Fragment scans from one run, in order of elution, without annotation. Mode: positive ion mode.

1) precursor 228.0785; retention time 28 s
85.930 (28), 120.078 (50), 127.111 (53), 128.952 (50), 152.013 (40), 166.086 (100), 167.069 (36), 167.101 (29), 172.988 (27), 182.039 (35), 188.962 (38), 195.092 (26), 197.104 (28), 198.148 (37), 199.015 (31), 209.014 (32), 211.033 (34), 226.157 (34)

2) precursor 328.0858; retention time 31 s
120.058 (69), 120.070 (69), 174.007 (63), 196.075 (58), 197.104 (64), 198.997 (67), 215.997 (100), 222.123 (75), 223.085 (64), 247.136 (60), 254.092 (82), 267.274 (61), 285.278 (95), 287.024 (64), 289.105 (81), 290.942 (66), 304.300 (64), 306.167 (67)

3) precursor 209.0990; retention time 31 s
116.963 (64), 140.973 (77), 149.093 (57), 157.971 (68), 167.043 (100), 168.954 (74), 171.129 (79), 172.978 (32), 181.047 (92), 192.143 (92), 195.126 (100), 207.144 (62)

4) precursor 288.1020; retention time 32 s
99.060 (44), 106.085 (38), 113.070 (43), 132.082 (38), 145.093 (47), 183.113 (100), 188.148 (46), 198.964 (64), 211.137 (45), 212.034 (48), 226.957 (39), 227.059 (43), 233.109 (50), 258.255 (39), 269.168 (49), 271.006 (44), 272.161 (76), 273.223 (42)

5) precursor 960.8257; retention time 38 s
143.999 (42), 156.078 (94), 239.093 (90), 270.221 (100), 326.809 (12), 337.146 (80), 539.947 (54), 581.994 (88), 599.976 (40), 737.767 (54), 789.689 (16), 789.980 (60), 883.442 (58), 958.011 (48), 959.016 (34)

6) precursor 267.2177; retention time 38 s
99.969 (52), 122.974 (53), 133.962 (100), 141.093 (74), 152.979 (55), 174.993 (56), 185.097 (69), 205.022 (55), 205.085 (68), 209.086 (79), 209.155 (71), 219.179 (92), 225.036 (76), 226.951 (63), 249.145 (73), 262.059 (64), 265.115 (53), 265.219 (86)

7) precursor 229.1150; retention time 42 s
88.954 (62), 100.937 (87), 116.082 (100), 143.971 (59), 145.129 (90), 149.980 (43), 167.110 (49), 168.070 (71), 186.076 (65), 192.985 (67), 206.115 (42), 210.129 (64), 213.195 (49), 215.126 (52), 225.087 (81), 227.005 (49), 227.074 (48), 227.170 (68)

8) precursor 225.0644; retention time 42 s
116.976 (59), 123.093 (90), 141.958 (82), 142.941 (71), 154.046 (72), 167.068 (72), 173.902 (66), 179.015 (74), 180.135 (79), 181.977 (72), 182.964 (64), 186.968 (93), 191.107 (57), 192.148 (57), 197.009 (82), 198.022 (100), 209.158 (69), 211.119 (87)

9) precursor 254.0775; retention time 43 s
121.081 (58), 144.081 (56), 159.089 (61), 166.084 (59), 169.024 (83), 174.104 (56), 181.956 (77), 192.074 (59), 195.115 (100), 195.214 (56), 206.001 (58), 218.087 (73), 233.111 (80), 235.934 (68), 237.084 (56), 237.219 (58), 239.146 (72), 252.045 (90)

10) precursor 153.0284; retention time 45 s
109.103 (70), 110.067 (100), 111.043 (85), 111.106 (25), 117.088 (72), 119.021 (95), 120.024 (57), 120.089 (21), 127.055 (84), 128.989 (36), 135.000 (87), 137.057 (52)

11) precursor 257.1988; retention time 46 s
151.986 (75), 161.958 (59), 163.006 (85), 164.075 (72), 167.996 (72), 171.906 (57), 185.127 (69), 197.048 (100), 202.123 (89), 214.989 (71), 216.995 (61), 220.099 (69), 223.058 (90), 239.197 (67), 241.991 (75), 255.076 (75), 255.131 (80), 257.197 (62)

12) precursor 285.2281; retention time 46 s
84.102 (61), 116.078 (54), 127.071 (59), 136.835 (100), 141.065 (61), 151.077 (58), 164.118 (62), 191.038 (70), 209.112 (47), 225.024 (50), 225.072 (63), 226.085 (67), 244.954 (58), 248.012 (70), 252.129 (53), 254.028 (61), 283.139 (75), 283.260 (74)

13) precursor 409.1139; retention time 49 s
89.893 (17), 118.064 (26), 132.079 (21), 146.057 (63), 188.072 (82), 188.106 (20), 189.075 (44), 197.015 (21), 197.076 (21), 205.100 (100), 206.105 (17), 207.145 (19), 224.019 (16), 249.126 (17), 318.050 (18), 318.963 (16), 347.107 (16), 362.979 (19)

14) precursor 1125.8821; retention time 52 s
94.932 (7), 118.062 (6), 140.067 (8), 146.060 (21), 147.075 (6), 179.055 (10), 188.070 (67), 189.078 (17), 202.120 (6), 203.052 (7), 205.098 (100), 206.100 (12), 207.099 (10), 298.981 (6), 776.058 (6), 790.000 (7), 922.006 (42), 923.017 (19)

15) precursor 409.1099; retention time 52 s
118.063 (24), 119.068 (19), 130.065 (21), 143.077 (25), 146.060 (42), 159.091 (24), 160.092 (18), 178.890 (23), 188.069 (78), 189.071 (18), 205.100 (100), 206.095 (36), 229.986 (17), 328.167 (19), 341.248 (20), 349.946 (23), 364.114 (18), 368.172 (23)

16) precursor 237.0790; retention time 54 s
103.059 (39), 111.091 (31), 116.969 (37), 121.018 (25), 151.097 (37), 161.055 (47), 166.085 (100), 167.092 (61), 169.983 (39), 172.047 (51), 177.005 (54), 177.944 (43), 192.121 (36), 193.052 (53), 224.136 (59), 235.054 (43), 235.120 (56), 235.173 (36)

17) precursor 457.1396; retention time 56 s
110.036 (39), 152.924 (46), 174.196 (38), 188.068 (53), 205.101 (71), 227.084 (72), 229.114 (100), 231.123 (36), 231.171 (37), 254.063 (47), 265.164 (41), 339.038 (40), 339.108 (53), 380.996 (44), 383.046 (50), 411.138 (37), 420.852 (40), 431.166 (36)

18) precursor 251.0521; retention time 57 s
92.974 (100), 157.027 (91), 159.094 (65), 169.016 (67), 173.886 (39), 193.035 (67), 193.129 (98), 197.110 (83), 203.078 (78), 210.975 (67), 232.077 (37), 233.087 (67), 234.061 (17), 251.049 (65)

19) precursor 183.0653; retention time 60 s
100.879 (22), 101.995 (19), 124.051 (52), 125.060 (19), 126.063 (20), 137.053 (23), 137.094 (17), 140.043 (20), 141.957 (19), 143.050 (20), 143.960 (23), 151.055 (19), 155.972 (18), 156.133 (57), 159.966 (22), 165.088 (22), 167.115 (22), 181.076 (100)

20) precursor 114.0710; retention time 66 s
76.420 (100), 95.049 (85)

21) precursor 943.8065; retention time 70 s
97.099 (43), 290.013 (100), 306.857 (98), 364.859 (67), 393.078 (80), 444.096 (67), 449.118 (94), 499.089 (65), 519.746 (65), 554.078 (65), 601.933 (61), 650.891 (53), 672.948 (65), 747.410 (59), 802.402 (100), 815.482 (78), 823.784 (37), 859.007 (55)

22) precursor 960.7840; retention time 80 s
348.908 (57), 410.937 (73), 494.879 (57), 495.353 (60), 506.922 (46), 522.940 (60), 652.430 (81), 668.988 (59), 761.348 (60), 761.496 (60), 772.071 (64), 778.860 (81), 865.043 (57), 885.556 (60), 918.814 (52), 957.845 (54), 957.962 (100), 958.985 (49)

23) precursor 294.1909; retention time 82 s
90.052 (71), 112.111 (44), 131.983 (46), 142.128 (51), 152.045 (59), 160.135 (100), 161.137 (47), 177.090 (52), 202.910 (51), 218.090 (53), 222.123 (44), 231.077 (62), 247.104 (54), 255.111 (49), 269.142 (51), 274.220 (58), 277.181 (52), 278.123 (56)

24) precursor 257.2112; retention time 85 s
125.104 (100), 153.126 (61), 157.124 (60), 184.921 (63), 186.043 (91), 187.109 (68), 195.031 (72), 199.107 (84), 205.119 (25), 219.008 (74), 228.946 (72), 237.225 (58), 239.151 (74), 242.065 (54), 242.087 (56), 250.158 (46)

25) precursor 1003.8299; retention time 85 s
246.023 (27), 400.060 (24), 535.162 (33), 708.479 (31), 732.075 (36), 749.129 (46), 763.045 (27), 772.923 (31), 816.983 (36), 835.897 (39), 838.108 (26), 905.979 (28), 916.076 (41), 943.995 (100), 944.996 (25), 945.046 (53), 946.019 (35), 949.609 (11)

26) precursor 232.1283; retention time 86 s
100.989 (59), 113.960 (100), 128.953 (85), 132.102 (70), 143.999 (93), 146.971 (68), 190.969 (61), 192.977 (35), 196.002 (46), 203.177 (70), 214.070 (81), 230.155 (87)

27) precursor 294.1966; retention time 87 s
102.090 (21), 118.940 (24), 142.121 (34), 146.974 (22), 148.047 (19), 160.134 (100), 165.060 (18), 174.083 (19), 182.076 (19), 185.872 (25), 223.088 (20), 237.121 (33), 237.149 (21), 248.122 (21), 257.191 (19), 266.975 (22), 269.054 (22), 279.232 (21)

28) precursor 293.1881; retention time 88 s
123.045 (12), 124.968 (14), 136.078 (11), 139.040 (14), 141.117 (12), 144.992 (11), 160.133 (100), 160.158 (17), 161.131 (13), 169.081 (12), 174.904 (15), 187.111 (13), 219.028 (18), 234.143 (14), 239.037 (16), 249.029 (14), 251.968 (16), 253.914 (18)

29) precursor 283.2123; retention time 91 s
121.031 (100), 122.873 (37), 130.982 (85), 175.027 (51), 177.108 (78), 182.195 (64), 191.112 (58), 195.117 (76), 211.768 (8), 219.211 (69), 223.091 (63), 245.190 (71), 248.969 (80), 267.141 (63), 268.278 (58), 280.967 (20), 281.208 (69)

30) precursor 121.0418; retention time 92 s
105.394 (11), 111.606 (100), 112.022 (69)

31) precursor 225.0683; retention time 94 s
141.958 (100), 149.095 (30), 151.074 (55), 152.966 (43), 157.996 (45), 161.131 (44), 174.946 (49), 177.005 (33), 179.116 (37), 182.994 (46), 185.987 (46), 191.126 (50), 205.096 (40), 208.097 (54), 209.077 (78), 214.108 (40), 222.913 (44), 223.100 (46)

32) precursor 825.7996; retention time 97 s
245.901 (100), 247.931 (76), 263.902 (55), 272.946 (67), 283.063 (72), 315.903 (59), 337.903 (53), 339.896 (53), 357.853 (60), 372.655 (83), 393.085 (50), 449.898 (79), 543.945 (66), 569.977 (55), 618.668 (78), 623.414 (48), 667.013 (52), 822.036 (95)

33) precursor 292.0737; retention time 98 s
105.067 (17), 115.051 (19), 132.052 (26), 140.114 (22), 144.081 (16), 145.081 (21), 160.132 (100), 185.948 (20), 190.239 (22), 194.062 (20), 204.911 (16), 205.093 (20), 233.026 (18), 233.215 (20), 247.007 (18), 247.123 (18), 249.151 (17), 273.208 (24)

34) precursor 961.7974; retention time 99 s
211.070 (18), 339.101 (33), 451.047 (29), 451.090 (12), 500.945 (25), 602.948 (13), 644.878 (24), 670.868 (11), 705.061 (22), 708.304 (40), 743.562 (29), 850.076 (22), 850.390 (21), 921.971 (20), 944.049 (24), 945.848 (14), 957.993 (18), 959.969 (100)

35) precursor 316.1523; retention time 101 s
83.062 (31), 101.060 (33), 115.037 (31), 139.075 (33), 141.126 (36), 157.062 (31), 170.133 (29), 176.097 (39), 184.177 (32), 199.096 (29), 203.185 (31), 216.121 (100), 217.130 (34), 243.001 (34), 256.866 (34), 272.026 (49), 286.296 (33), 298.200 (39)

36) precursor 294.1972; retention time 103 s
102.085 (27), 121.075 (29), 134.102 (35), 142.122 (27), 144.088 (31), 145.950 (31), 155.043 (37), 159.101 (32), 160.137 (100), 187.054 (36), 188.073 (36), 189.041 (33), 193.085 (27), 205.096 (46), 235.106 (40), 275.259 (31), 280.082 (28), 292.130 (47)

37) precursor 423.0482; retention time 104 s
103.059 (35), 120.083 (34), 139.042 (27), 159.044 (31), 173.048 (35), 177.060 (37), 195.011 (31), 227.086 (37), 239.123 (40), 274.095 (30), 291.088 (100), 292.121 (39), 297.166 (33), 337.018 (29), 339.200 (38), 366.156 (31), 382.936 (35), 396.240 (37)

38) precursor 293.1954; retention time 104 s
79.022 (26), 115.053 (27), 118.063 (27), 120.079 (51), 123.045 (24), 136.075 (29), 142.128 (32), 145.078 (33), 159.091 (25), 160.134 (100), 166.086 (52), 205.094 (72), 225.054 (33), 245.094 (36), 248.185 (25), 273.219 (26), 278.102 (28), 291.118 (29)

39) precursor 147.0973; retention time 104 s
110.974 (16), 114.967 (18), 120.109 (41), 122.005 (57), 128.985 (100), 129.902 (43), 132.008 (34)

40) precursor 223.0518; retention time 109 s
110.974 (83), 151.079 (68), 165.048 (88), 184.962 (69), 187.005 (41), 187.158 (80), 189.118 (91), 199.110 (78), 205.017 (68), 213.146 (66), 221.092 (100)

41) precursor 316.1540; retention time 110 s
115.039 (62), 135.843 (56), 149.061 (87), 153.092 (46), 159.064 (40), 165.127 (48), 204.052 (49), 205.202 (38), 208.065 (22), 211.082 (36), 215.929 (35), 216.130 (100), 217.127 (28), 224.798 (31), 241.054 (28), 263.142 (36), 297.088 (33), 314.130 (38)

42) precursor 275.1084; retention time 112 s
99.042 (38), 109.064 (39), 121.946 (41), 129.066 (37), 170.055 (51), 170.084 (34), 176.061 (35), 184.083 (33), 186.029 (48), 188.071 (41), 199.138 (37), 210.097 (38), 212.136 (44), 256.117 (42), 257.152 (100), 258.162 (38), 260.184 (35), 273.104 (35)

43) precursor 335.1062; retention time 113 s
112.994 (80), 125.133 (100), 126.007 (80), 128.827 (80), 137.059 (94), 141.060 (76), 152.079 (74), 153.131 (64), 167.063 (76), 199.070 (80), 220.941 (70), 230.811 (64), 232.183 (68), 243.942 (68), 273.104 (92), 288.097 (86), 315.154 (66), 333.219 (80)

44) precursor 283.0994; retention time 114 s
99.115 (30), 128.053 (43), 144.095 (57), 154.069 (65), 192.977 (55), 195.095 (55), 211.096 (51), 215.047 (49), 219.138 (50), 223.094 (100), 224.995 (39), 225.123 (50), 245.187 (42), 255.076 (58), 257.249 (65), 263.246 (61), 281.141 (58), 283.103 (76)

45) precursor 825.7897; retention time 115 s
110.078 (78), 205.099 (51), 235.088 (75), 264.775 (52), 297.143 (56), 313.076 (63), 341.083 (86), 375.018 (87), 376.997 (56), 420.190 (59), 446.974 (54), 542.146 (59), 581.907 (59), 634.509 (73), 671.332 (51), 779.577 (54), 786.069 (100), 805.799 (75)

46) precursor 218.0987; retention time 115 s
93.041 (31), 105.028 (28), 128.985 (35), 130.065 (21), 137.008 (24), 137.094 (59), 142.181 (29), 143.065 (26), 144.080 (100), 147.094 (21), 154.059 (38), 167.970 (32), 181.082 (23), 183.002 (31), 183.103 (88), 184.107 (38), 193.027 (30), 202.118 (27)

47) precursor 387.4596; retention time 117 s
102.059 (77), 149.022 (83), 157.080 (79), 181.135 (71), 185.127 (69), 210.005 (83), 228.880 (79), 240.014 (92), 240.137 (75), 260.152 (83), 295.208 (65), 302.851 (77), 315.840 (94), 316.169 (81), 323.064 (73), 326.180 (67), 349.165 (100), 353.185 (88)

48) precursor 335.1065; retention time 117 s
101.107 (80), 134.996 (91), 158.061 (80), 159.016 (91), 217.958 (96), 227.107 (50), 236.876 (37), 275.121 (87), 277.214 (74), 279.715 (57), 315.147 (100), 315.239 (93), 317.100 (93), 318.143 (50)

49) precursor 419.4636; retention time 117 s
120.989 (15), 139.038 (15), 159.117 (19), 184.970 (16), 206.967 (18), 222.854 (19), 223.094 (45), 225.114 (21), 231.123 (16), 234.103 (16), 291.083 (100), 291.129 (20), 295.050 (17), 302.165 (16), 303.094 (16), 320.169 (16), 354.076 (21), 417.267 (19)

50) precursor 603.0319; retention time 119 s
139.049 (39), 216.046 (55), 218.152 (44), 234.972 (37), 237.023 (45), 239.025 (37), 267.056 (45), 313.069 (100), 313.111 (39), 373.024 (44), 405.252 (47), 462.249 (38), 486.230 (46), 489.549 (40), 554.672 (40), 585.214 (48), 594.936 (43), 600.234 (39)

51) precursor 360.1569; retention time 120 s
96.054 (95), 146.063 (100), 147.084 (70), 181.043 (86), 182.050 (75), 187.109 (80), 189.079 (87), 195.028 (84), 197.115 (93), 205.082 (73), 232.070 (82), 255.108 (89), 287.034 (77), 287.071 (75), 298.128 (71), 318.079 (71), 325.100 (86), 345.143 (82)

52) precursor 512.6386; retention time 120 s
131.002 (49), 185.035 (44), 218.069 (56), 223.094 (100), 254.000 (53), 311.034 (47), 311.149 (49), 311.213 (56), 321.178 (47), 322.177 (69), 323.149 (77), 325.285 (53), 339.166 (48), 361.109 (47), 423.092 (43), 455.105 (55), 469.172 (56), 510.697 (71)

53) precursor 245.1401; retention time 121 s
119.092 (52), 129.053 (69), 138.046 (92), 144.100 (66), 176.206 (77), 183.147 (62), 199.130 (54), 203.052 (62), 208.959 (75), 211.108 (71), 214.053 (74), 225.104 (100), 225.996 (74), 226.017 (49), 230.062 (63), 243.088 (63), 243.178 (58), 243.228 (74)

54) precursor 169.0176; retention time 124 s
98.034 (40), 101.989 (30), 102.988 (63), 108.019 (42), 109.024 (42), 109.060 (46), 111.008 (46), 112.858 (37), 118.063 (42), 121.062 (40), 126.032 (49), 133.899 (37), 141.054 (100), 143.110 (53), 145.102 (39), 149.961 (29), 150.967 (39), 151.074 (27)

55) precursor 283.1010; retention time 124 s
119.079 (59), 143.115 (60), 155.120 (56), 160.089 (48), 165.094 (53), 170.112 (53), 173.050 (60), 175.109 (49), 195.064 (59), 195.175 (56), 205.205 (100), 225.027 (49), 229.214 (52), 243.278 (56), 258.879 (68), 264.134 (59), 265.144 (49), 281.101 (53)

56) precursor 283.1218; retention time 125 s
116.071 (38), 120.085 (44), 130.088 (48), 131.070 (71), 133.084 (100), 135.104 (49), 161.116 (48), 177.090 (47), 177.119 (59), 195.125 (66), 203.109 (44), 209.184 (52), 214.047 (38), 221.098 (41), 222.061 (52), 265.141 (49), 281.098 (39), 281.138 (93)

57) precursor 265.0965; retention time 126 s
111.117 (87), 121.062 (68), 138.913 (67), 139.072 (75), 143.070 (92), 147.085 (84), 150.100 (89), 156.078 (71), 172.086 (78), 181.028 (76), 193.038 (84), 228.134 (89), 230.107 (100), 231.101 (89), 236.050 (71), 255.051 (70), 263.078 (75), 263.131 (70)

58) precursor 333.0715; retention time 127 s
82.098 (23), 105.034 (23), 107.074 (20), 122.035 (23), 137.060 (86), 138.067 (45), 167.072 (100), 205.102 (20), 206.882 (21), 243.017 (22), 269.048 (21), 271.092 (23), 273.993 (22), 303.124 (47), 308.184 (23), 314.197 (22), 316.927 (27), 331.134 (23)

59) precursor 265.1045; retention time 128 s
88.115 (57), 119.090 (31), 120.081 (100), 121.097 (37), 127.109 (46), 130.050 (48), 155.029 (38), 159.117 (38), 166.090 (46), 178.965 (42), 192.030 (38), 194.124 (48), 199.194 (30), 219.020 (37), 245.780 (33), 263.091 (40), 263.140 (42), 265.107 (40)

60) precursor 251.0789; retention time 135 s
98.852 (65), 143.070 (56), 144.815 (80), 149.083 (58), 156.084 (66), 165.949 (53), 190.033 (58), 191.074 (53), 193.121 (60), 208.057 (56), 216.079 (58), 217.104 (94), 218.117 (76), 218.961 (57), 220.064 (63), 230.059 (62), 243.138 (66), 249.147 (100)

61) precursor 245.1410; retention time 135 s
99.046 (46), 130.063 (46), 131.073 (61), 141.955 (45), 151.148 (45), 153.099 (100), 160.881 (59), 163.026 (53), 165.096 (73), 197.082 (46), 197.124 (100), 199.180 (60), 199.998 (65), 207.145 (62), 211.133 (100), 225.109 (70), 243.144 (49), 245.138 (51)

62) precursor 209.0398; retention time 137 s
105.067 (38), 113.000 (36), 123.043 (40), 136.010 (35), 136.050 (41), 146.073 (39), 149.097 (46), 151.038 (44), 156.051 (47), 178.066 (100), 181.106 (36), 182.088 (17), 189.964 (65), 191.107 (42), 191.148 (44), 194.062 (50), 195.087 (47), 207.099 (50)

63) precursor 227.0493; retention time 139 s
122.078 (60), 127.071 (49), 136.052 (55), 150.035 (43), 158.179 (49), 163.049 (65), 165.053 (47), 166.062 (41), 167.070 (86), 169.081 (57), 181.125 (57), 184.056 (62), 186.076 (51), 195.070 (100), 209.080 (43), 209.103 (44), 209.155 (49), 225.114 (86)

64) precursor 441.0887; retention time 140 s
125.053 (98), 151.043 (100), 152.069 (71), 159.039 (65), 171.085 (95), 174.125 (81), 235.146 (68), 243.123 (68), 254.105 (68), 257.051 (73), 267.119 (79), 303.086 (71), 367.166 (68), 381.161 (71), 425.219 (97), 435.694 (98), 438.286 (66), 439.128 (79)

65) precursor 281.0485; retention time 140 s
97.109 (68), 108.060 (64), 130.947 (48), 147.041 (49), 161.136 (61), 178.177 (65), 180.103 (48), 191.069 (54), 194.115 (46), 234.109 (49), 237.014 (47), 237.186 (51), 250.083 (66), 251.075 (69), 259.126 (62), 263.159 (55), 264.102 (55), 279.120 (100)

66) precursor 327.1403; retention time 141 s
117.094 (28), 123.080 (40), 127.045 (41), 133.085 (100), 137.059 (29), 141.105 (31), 161.966 (33), 177.113 (55), 182.055 (37), 234.124 (36), 239.149 (50), 251.030 (29), 262.142 (28), 267.118 (30), 267.268 (28), 282.069 (31), 285.284 (28), 292.152 (31)

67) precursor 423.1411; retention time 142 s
130.095 (76), 139.040 (71), 147.046 (79), 159.119 (92), 178.028 (71), 200.145 (71), 218.116 (77), 227.083 (74), 251.081 (76), 291.084 (100), 315.101 (76), 317.096 (81), 337.903 (71), 377.105 (71), 387.150 (97), 389.201 (89), 414.207 (71), 419.220 (100)

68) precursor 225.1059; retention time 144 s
107.047 (26), 113.960 (25), 122.038 (29), 123.080 (26), 124.125 (25), 136.122 (26), 139.112 (27), 140.041 (27), 142.026 (25), 180.074 (38), 181.050 (51), 182.152 (27), 189.140 (31), 200.139 (32), 207.138 (100), 208.140 (25), 209.126 (34), 209.198 (26)

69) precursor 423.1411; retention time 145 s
103.055 (59), 120.083 (61), 155.118 (57), 181.052 (56), 214.076 (57), 240.094 (64), 240.184 (58), 247.130 (61), 249.133 (63), 281.138 (56), 300.987 (53), 315.087 (56), 363.207 (63), 366.195 (83), 392.656 (59), 394.223 (100), 412.706 (60), 414.726 (55)

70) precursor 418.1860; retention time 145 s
101.073 (16), 167.084 (16), 171.105 (16), 179.132 (19), 189.131 (14), 208.074 (14), 238.115 (15), 251.147 (14), 263.091 (16), 295.851 (18), 307.286 (15), 330.120 (16), 343.882 (17), 374.116 (14), 379.091 (14), 384.145 (14), 401.241 (100), 402.240 (30)

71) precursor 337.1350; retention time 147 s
123.080 (51), 129.064 (100), 192.223 (39), 193.099 (40), 223.115 (43), 229.073 (32), 243.135 (38), 244.991 (46), 245.895 (40), 252.120 (38), 271.115 (41), 275.197 (36), 277.098 (41), 290.077 (34), 290.103 (40), 306.707 (31), 307.995 (34), 335.257 (39)

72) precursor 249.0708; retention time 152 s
115.053 (100), 134.065 (80), 147.046 (96), 149.095 (80), 155.073 (89), 170.073 (69), 173.095 (67), 181.047 (80), 189.120 (67), 191.107 (69), 193.085 (70), 202.033 (69), 203.072 (74), 215.126 (67), 227.110 (72), 231.165 (70), 233.090 (93), 247.098 (67)

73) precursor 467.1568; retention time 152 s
98.029 (76), 143.096 (83), 227.176 (81), 245.119 (95), 248.135 (85), 279.262 (80), 283.150 (78), 307.046 (93), 315.020 (78), 322.989 (92), 375.199 (80), 377.055 (97), 384.123 (100), 413.725 (93), 415.366 (83), 433.205 (85), 454.355 (81), 459.737 (85)

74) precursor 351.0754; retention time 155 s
102.970 (68), 136.961 (63), 149.056 (93), 172.073 (84), 179.030 (84), 181.087 (67), 203.112 (100), 207.030 (67), 221.116 (84), 232.098 (67), 254.111 (68), 270.149 (89), 305.113 (70), 331.206 (63), 335.144 (81), 343.177 (96), 345.023 (77), 349.191 (79)

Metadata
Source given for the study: Homo sapiens
Instrument: maXis
Study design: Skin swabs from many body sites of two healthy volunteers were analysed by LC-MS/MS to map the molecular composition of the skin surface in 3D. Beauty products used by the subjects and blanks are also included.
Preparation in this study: Moist swabs (50% ethanol), extracted in ethanol-water (1:1); reverse-phase C18 LC, ESI positive, Bruker maXis Impact MS/MS.
Study: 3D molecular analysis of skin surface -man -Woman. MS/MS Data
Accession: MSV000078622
